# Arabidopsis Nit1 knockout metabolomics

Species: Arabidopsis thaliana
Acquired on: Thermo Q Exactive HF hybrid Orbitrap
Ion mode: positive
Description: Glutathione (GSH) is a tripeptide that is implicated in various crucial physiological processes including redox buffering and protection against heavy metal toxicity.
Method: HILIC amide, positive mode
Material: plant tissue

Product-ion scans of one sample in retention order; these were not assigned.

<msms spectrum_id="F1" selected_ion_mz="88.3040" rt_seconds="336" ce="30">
<mz_array>68.0495 70.0653</mz_array>
<intensity_array>3 100</intensity_array>
</msms>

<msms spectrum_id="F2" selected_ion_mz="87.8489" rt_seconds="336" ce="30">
<mz_array>68.0499 70.0653</mz_array>
<intensity_array>4 100</intensity_array>
</msms>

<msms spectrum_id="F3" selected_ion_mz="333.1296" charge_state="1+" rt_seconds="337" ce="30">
<mz_array>59.0607</mz_array>
<intensity_array>100</intensity_array>
</msms>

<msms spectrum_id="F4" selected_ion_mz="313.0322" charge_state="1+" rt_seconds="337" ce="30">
<mz_array>85.0282 120.0811 133.0496 151.0869 313.0323</mz_array>
<intensity_array>1 2 1 5 100</intensity_array>
</msms>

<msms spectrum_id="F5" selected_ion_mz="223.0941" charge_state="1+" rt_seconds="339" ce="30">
<mz_array>112.0506</mz_array>
<intensity_array>100</intensity_array>
</msms>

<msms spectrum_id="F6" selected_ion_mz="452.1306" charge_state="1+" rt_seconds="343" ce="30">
<mz_array>112.0507</mz_array>
<intensity_array>100</intensity_array>
</msms>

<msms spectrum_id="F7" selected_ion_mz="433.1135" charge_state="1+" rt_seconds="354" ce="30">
<mz_array>287.0551</mz_array>
<intensity_array>100</intensity_array>
</msms>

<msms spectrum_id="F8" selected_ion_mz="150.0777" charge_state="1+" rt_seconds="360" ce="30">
<mz_array>150.0485 150.0550 150.0775 150.0997</mz_array>
<intensity_array>1 1 100 1</intensity_array>
</msms>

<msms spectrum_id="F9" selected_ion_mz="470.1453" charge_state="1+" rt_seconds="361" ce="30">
<mz_array>130.0653</mz_array>
<intensity_array>100</intensity_array>
</msms>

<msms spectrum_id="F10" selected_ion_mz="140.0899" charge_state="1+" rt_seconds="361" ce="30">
<mz_array>96.0445 97.0841 113.0790 140.0898</mz_array>
<intensity_array>1 7 2 100</intensity_array>
</msms>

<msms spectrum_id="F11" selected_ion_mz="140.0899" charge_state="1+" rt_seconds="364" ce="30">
<mz_array>97.0842 113.0788 140.0899</mz_array>
<intensity_array>7 2 100</intensity_array>
</msms>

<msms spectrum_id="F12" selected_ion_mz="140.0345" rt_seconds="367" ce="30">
<mz_array>95.0686 97.0841 113.0791 140.0348</mz_array>
<intensity_array>12 100 29 8</intensity_array>
</msms>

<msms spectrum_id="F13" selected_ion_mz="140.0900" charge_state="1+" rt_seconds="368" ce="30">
<mz_array>97.0842 113.0790 140.0899</mz_array>
<intensity_array>6 2 100</intensity_array>
</msms>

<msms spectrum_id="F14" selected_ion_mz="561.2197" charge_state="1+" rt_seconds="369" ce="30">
<mz_array>60.0560</mz_array>
<intensity_array>100</intensity_array>
</msms>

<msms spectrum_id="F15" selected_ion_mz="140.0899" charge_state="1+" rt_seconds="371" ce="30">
<mz_array>97.0841 113.0792 140.0899</mz_array>
<intensity_array>7 2 100</intensity_array>
</msms>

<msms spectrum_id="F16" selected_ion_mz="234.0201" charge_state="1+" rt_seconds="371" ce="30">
<mz_array>136.0620 234.0200</mz_array>
<intensity_array>5 100</intensity_array>
</msms>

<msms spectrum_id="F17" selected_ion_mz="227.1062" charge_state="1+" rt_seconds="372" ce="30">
<mz_array>196.0640</mz_array>
<intensity_array>100</intensity_array>
</msms>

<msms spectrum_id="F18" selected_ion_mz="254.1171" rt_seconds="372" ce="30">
<mz_array>59.0607</mz_array>
<intensity_array>100</intensity_array>
</msms>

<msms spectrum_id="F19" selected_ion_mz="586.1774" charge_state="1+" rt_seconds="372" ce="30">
<mz_array>196.0641 391.1209</mz_array>
<intensity_array>100 6</intensity_array>
</msms>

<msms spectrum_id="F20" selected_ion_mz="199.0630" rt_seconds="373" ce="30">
<mz_array>100.0758 101.0792 115.0950 155.0361 199.0633</mz_array>
<intensity_array>1 6 3 1 100</intensity_array>
</msms>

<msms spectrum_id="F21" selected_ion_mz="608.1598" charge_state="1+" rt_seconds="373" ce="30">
<mz_array>218.0460 413.1027</mz_array>
<intensity_array>100 6</intensity_array>
</msms>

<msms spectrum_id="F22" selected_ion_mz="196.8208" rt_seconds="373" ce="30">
<mz_array>100.0758 101.0792 108.0116 115.0950 153.0412</mz_array>
<intensity_array>38 100 11 51 17</intensity_array>
</msms>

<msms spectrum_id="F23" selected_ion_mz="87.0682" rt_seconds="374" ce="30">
<mz_array>70.0654 72.7271</mz_array>
<intensity_array>100 91</intensity_array>
</msms>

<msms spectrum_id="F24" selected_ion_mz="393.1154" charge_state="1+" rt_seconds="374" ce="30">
<mz_array>196.0641 197.0672 198.0593</mz_array>
<intensity_array>100 11 79</intensity_array>
</msms>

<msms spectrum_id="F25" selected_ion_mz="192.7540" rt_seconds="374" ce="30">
<mz_array>56.9844 127.9145 161.0602</mz_array>
<intensity_array>23 19 100</intensity_array>
</msms>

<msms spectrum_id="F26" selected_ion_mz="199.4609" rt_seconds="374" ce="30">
<mz_array>71.0685 100.0758 101.0793 110.0068 115.0950 155.0367</mz_array>
<intensity_array>9 31 100 9 50 13</intensity_array>
</msms>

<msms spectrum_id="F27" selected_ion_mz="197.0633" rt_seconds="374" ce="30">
<mz_array>100.0757 101.0792 115.0951 153.0413 197.0668</mz_array>
<intensity_array>2 5 2 1 100</intensity_array>
</msms>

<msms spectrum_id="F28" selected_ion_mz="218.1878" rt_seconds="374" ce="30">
<mz_array>114.0913 213.7923</mz_array>
<intensity_array>61 100</intensity_array>
</msms>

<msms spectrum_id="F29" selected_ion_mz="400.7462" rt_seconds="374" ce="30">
<mz_array>50.8113 60.1398 67.0318 68.4074 81.7781 102.6207 218.8939</mz_array>
<intensity_array>46 59 46 46 46 44 100</intensity_array>
</msms>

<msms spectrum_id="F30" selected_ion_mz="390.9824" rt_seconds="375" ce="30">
<mz_array>196.0640</mz_array>
<intensity_array>100</intensity_array>
</msms>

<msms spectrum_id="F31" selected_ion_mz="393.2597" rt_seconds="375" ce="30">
<mz_array>196.0640 197.0671 198.0592</mz_array>
<intensity_array>100 10 77</intensity_array>
</msms>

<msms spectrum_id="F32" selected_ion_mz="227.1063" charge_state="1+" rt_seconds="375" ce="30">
<mz_array>196.0640</mz_array>
<intensity_array>100</intensity_array>
</msms>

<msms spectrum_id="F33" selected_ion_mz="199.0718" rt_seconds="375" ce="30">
<mz_array>71.0685 100.0759 101.0792 115.0950 155.0363</mz_array>
<intensity_array>9 25 100 50 13</intensity_array>
</msms>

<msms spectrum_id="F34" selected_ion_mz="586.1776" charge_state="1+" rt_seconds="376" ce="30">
<mz_array>196.0641 391.1213</mz_array>
<intensity_array>100 6</intensity_array>
</msms>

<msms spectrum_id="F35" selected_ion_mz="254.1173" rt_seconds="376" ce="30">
<mz_array>59.0607</mz_array>
<intensity_array>100</intensity_array>
</msms>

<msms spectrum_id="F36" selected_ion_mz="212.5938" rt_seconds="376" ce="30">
<mz_array>58.0316 64.8966 83.9422 196.0640</mz_array>
<intensity_array>10 8 9 100</intensity_array>
</msms>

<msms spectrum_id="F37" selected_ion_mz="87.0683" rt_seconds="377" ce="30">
<mz_array>52.0539 70.0653 83.8177</mz_array>
<intensity_array>78 100 81</intensity_array>
</msms>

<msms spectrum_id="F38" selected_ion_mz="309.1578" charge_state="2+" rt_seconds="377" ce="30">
<mz_array>59.0732 60.0811 86.0965 104.1070 129.0258 151.0392 173.0523 173.5538 180.5758 181.0498 202.5890 203.0906 225.0759 226.0799 250.0841 275.0916 276.0953 279.6205 280.1223 309.1572 330.1093 334.1647</mz_array>
<intensity_array>3 3 2 3 2 8 24 2 3 7 19 2 45 3 2 42 3 100 17 72 2 5</intensity_array>
</msms>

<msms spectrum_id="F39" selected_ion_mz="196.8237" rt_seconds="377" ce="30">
<mz_array>100.0757 101.0792 115.0950 153.0412</mz_array>
<intensity_array>36 100 49 16</intensity_array>
</msms>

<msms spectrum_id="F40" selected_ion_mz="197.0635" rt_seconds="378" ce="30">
<mz_array>100.0758 101.0792 115.0950 153.0412 197.0668</mz_array>
<intensity_array>2 5 2 1 100</intensity_array>
</msms>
